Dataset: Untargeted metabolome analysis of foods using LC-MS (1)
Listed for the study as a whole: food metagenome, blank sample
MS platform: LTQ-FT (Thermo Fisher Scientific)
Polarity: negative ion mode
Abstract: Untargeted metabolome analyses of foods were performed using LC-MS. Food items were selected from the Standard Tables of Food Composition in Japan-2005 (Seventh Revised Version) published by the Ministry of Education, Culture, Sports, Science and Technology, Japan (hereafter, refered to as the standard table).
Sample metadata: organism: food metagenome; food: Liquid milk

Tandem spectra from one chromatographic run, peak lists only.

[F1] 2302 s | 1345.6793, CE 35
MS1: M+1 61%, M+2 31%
high (above 50% of base peak):
1327.6863
mid (10-50%):
915.6566 971.5151 1030.6346 1177.6492
low (below 10%):
558.4297 804.6298 933.3438 1070.4719 1083.5811 1101.5659 1159.3640 1210.6833 1228.5646 1283.7571 1285.3928 1309.7747

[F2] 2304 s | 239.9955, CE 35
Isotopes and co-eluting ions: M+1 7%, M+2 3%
high (above 50% of base peak):
159.9781

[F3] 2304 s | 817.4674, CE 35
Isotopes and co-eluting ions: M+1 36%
high (above 50% of base peak):
773.5042
mid (10-50%):
656.5013 700.5339
low (below 10%):
376.2393 588.4637 638.5486 682.5408 799.5310

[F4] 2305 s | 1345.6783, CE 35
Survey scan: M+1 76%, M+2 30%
high (above 50% of base peak):
1327.6825
mid (10-50%):
915.4882 1177.6821
low (below 10%):
541.4014 559.5686 705.4819 803.9261 804.7700 927.6429 960.6354 971.4656 1026.6775 1030.6318 1070.6829 1101.4653 1159.3490 1210.7800 1228.5791 1283.7637 1309.6130

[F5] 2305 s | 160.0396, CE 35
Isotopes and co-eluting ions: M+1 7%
high (above 50% of base peak):
141.8607
mid (10-50%):
132.0231

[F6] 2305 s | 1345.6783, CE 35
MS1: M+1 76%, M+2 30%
high (above 50% of base peak):
1327.6929
mid (10-50%):
915.5350 1070.5503 1177.6205 1178.7607 1328.6874
low (below 10%):
541.4469 804.0900 804.8301 916.6456 927.4374 960.5944 971.5566 1030.5472 1031.5089 1071.6149 1101.4618 1159.5630 1228.6637 1229.6948 1284.6987 1309.6996

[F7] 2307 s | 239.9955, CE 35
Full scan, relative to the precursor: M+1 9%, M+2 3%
high (above 50% of base peak):
159.9741

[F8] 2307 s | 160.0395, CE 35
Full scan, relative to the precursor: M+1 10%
high (above 50% of base peak):
141.7607
mid (10-50%):
114.9667 131.7787 133.7330 141.0911

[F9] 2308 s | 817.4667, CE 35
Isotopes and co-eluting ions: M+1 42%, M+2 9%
high (above 50% of base peak):
773.4727 774.4990
mid (10-50%):
656.4482 657.4599 700.4509
low (below 10%):
376.3905 638.4359 682.3372 701.5175 716.4351 717.5027 799.8543 800.5791

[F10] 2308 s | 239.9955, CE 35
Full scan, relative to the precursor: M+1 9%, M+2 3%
high (above 50% of base peak):
160.9633
mid (10-50%):
160.0292

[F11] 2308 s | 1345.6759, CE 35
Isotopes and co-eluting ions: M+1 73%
high (above 50% of base peak):
1327.6056
mid (10-50%):
915.5444 1070.5404 1177.7020
low (below 10%):
414.4246 541.5299 655.9882 804.4753 902.6240 942.5344 960.5624 971.6628 1026.5725 1030.7101 1088.5461 1101.5955 1181.3109 1198.7166 1210.5835 1217.8130 1228.6350 1309.6355

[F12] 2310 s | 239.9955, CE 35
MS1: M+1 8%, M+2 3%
high (above 50% of base peak):
159.9868

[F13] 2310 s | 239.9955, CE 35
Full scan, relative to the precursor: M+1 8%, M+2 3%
high (above 50% of base peak):
160.9798
mid (10-50%):
159.9862

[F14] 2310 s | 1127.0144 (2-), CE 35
high (above 50% of base peak):
1078.0710 1078.6980
mid (10-50%):
1022.5636 1069.4470
low (below 10%):
752.4878 786.8943 795.4974 881.2245 994.8632 1020.6141 1023.5387 1039.6211 1040.6323 1056.9010 1060.4960 1070.0957 1106.1533 1109.5441 1116.6331 1117.6332 1133.6135 1134.8469

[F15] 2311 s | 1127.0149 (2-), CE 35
high (above 50% of base peak):
1078.0669
mid (10-50%):
1069.4248
low (below 10%):
752.3809 795.5081 881.3204 960.4077 1003.6500 1022.5884 1039.5659 1063.2112 1078.9065 1116.6809 1133.7117 1274.7482

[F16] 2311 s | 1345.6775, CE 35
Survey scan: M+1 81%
high (above 50% of base peak):
1070.5757 1327.6544 1328.6907
mid (10-50%):
960.5535 1026.5640 1071.5431 1177.7645
low (below 10%):
541.3031 558.8601 885.5366 902.6456 915.6180 931.5925 932.6459 942.3722 943.4749 959.6492 961.6656 971.7697 1088.5894 1178.7488 1199.4303

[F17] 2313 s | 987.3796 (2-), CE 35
high (above 50% of base peak):
938.6625
mid (10-50%):
905.6426 921.7502 954.3593 955.0269 970.7063
low (below 10%):
542.2535 656.3466 881.7296 884.2478 906.6925 916.5223 930.1752 945.8265 946.5966 948.2611 961.9167 965.6576 972.4969 1220.4224 1221.5944 1307.6078

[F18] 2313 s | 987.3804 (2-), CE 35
high (above 50% of base peak):
938.4391 970.3767
mid (10-50%):
905.5493 916.5070 921.4071 923.4952 929.5684 954.5359 1432.5673
low (below 10%):
445.3356 601.3079 656.4429 881.2159 883.4500 896.7883 904.7036 955.6196 961.8341 965.4866 1209.6332 1220.4387 1877.7296

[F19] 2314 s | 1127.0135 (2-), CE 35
high (above 50% of base peak):
1078.3916
mid (10-50%):
1022.4331 1069.5391
low (below 10%):
752.5184 1004.2295 1039.4961 1060.5452 1070.1992 1116.5571 1133.7622 1134.6686 1274.7474 1403.6633

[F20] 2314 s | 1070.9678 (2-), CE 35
high (above 50% of base peak):
1022.3018
mid (10-50%):
1005.6331 1013.3977 1038.4583
low (below 10%):
768.3604 803.5566 923.9159 981.6487 988.7405 1006.6841 1014.1274 1020.5115 1039.5631 1055.4102

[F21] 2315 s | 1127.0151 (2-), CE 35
high (above 50% of base peak):
1078.0791
mid (10-50%):
1022.5380 1069.3260
low (below 10%):
752.3693 1004.5040 1039.6055 1116.8146 1133.6265 1403.6488 1977.9520

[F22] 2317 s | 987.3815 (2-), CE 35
high (above 50% of base peak):
938.6593
mid (10-50%):
905.4031 906.0499 921.7588 954.4988 970.7067
low (below 10%):
445.2464 656.5042 908.2733 916.7424 924.1279 929.6364 930.5032 932.3765 945.9197 955.1533 961.7249 965.4915 1220.4287 1307.5676 1432.5631 1433.5155

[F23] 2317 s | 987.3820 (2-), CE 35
high (above 50% of base peak):
938.3805
mid (10-50%):
905.5955 916.4846 921.3761 939.1377 954.4149 970.3682 1971.2650
low (below 10%):
656.3801 881.4265 883.6606 896.4008 907.7169 922.0067 923.7031 945.5835 961.9871 965.4694 1220.4938 1307.6460 1334.6526 1432.6625

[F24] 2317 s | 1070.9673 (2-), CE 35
high (above 50% of base peak):
1022.2592
mid (10-50%):
1005.5632 1013.5126
low (below 10%):
768.5040 973.1069 988.5925 989.5232 1006.6884 1012.9025 1014.1860 1020.8837 1038.4264 1039.4229 1055.5525

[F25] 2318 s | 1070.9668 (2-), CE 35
high (above 50% of base peak):
1022.0374 1980.1941
mid (10-50%):
1005.4656 1013.0184 1013.6736 1038.4922
low (below 10%):
768.3427 803.5658 915.8090 924.0013 973.1149 988.5698 989.9688 1020.3877 1022.7527 1055.5981 1153.6013 1275.5151

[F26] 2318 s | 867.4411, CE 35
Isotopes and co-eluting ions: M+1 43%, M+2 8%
high (above 50% of base peak):
752.5630 849.4910
mid (10-50%):
339.2447 436.2031 454.3787 850.4069
low (below 10%):
321.2443 394.2957 540.4105 679.3956 691.6851 697.5440 735.4865 753.5253 832.4116 836.8535 848.3723

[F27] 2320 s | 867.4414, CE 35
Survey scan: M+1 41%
high (above 50% of base peak):
849.4471
mid (10-50%):
339.3339 436.3057 454.2870 752.5100 850.4435
low (below 10%):
321.3693 340.3343 540.2357 582.5187 679.4627 691.5626 697.4316 735.4273 832.5476

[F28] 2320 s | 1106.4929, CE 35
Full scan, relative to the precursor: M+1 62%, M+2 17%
high (above 50% of base peak):
1042.5708 1062.5867
mid (10-50%):
998.5698 1014.3582 1018.6104 1044.4922 1058.6033 1088.5195
low (below 10%):
950.4015 954.5507 957.3872 970.4302 980.5183 994.6527 1000.3224 1001.3922 1008.2596 1024.4125 1040.4309 1047.4275 1057.8901 1091.5835

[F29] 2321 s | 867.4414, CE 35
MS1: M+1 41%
high (above 50% of base peak):
752.5224 849.4819 850.5085
mid (10-50%):
339.2977 436.2956 454.3246 753.5468
low (below 10%):
340.3426 437.2084 455.3730 540.4160 541.4542 582.4489 679.4376 680.3926 691.4573 697.4589 735.3998 736.5214 832.4475 833.5209 851.6291

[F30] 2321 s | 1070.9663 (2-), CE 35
high (above 50% of base peak):
1022.2386
mid (10-50%):
1013.6572 1038.3723
low (below 10%):
768.4916 915.2827 924.0193 973.0625 973.7036 988.5822 989.7731 990.5813 1005.6138 1006.7065 1020.5065 1039.4932 1053.6847 1055.4474 1153.4967
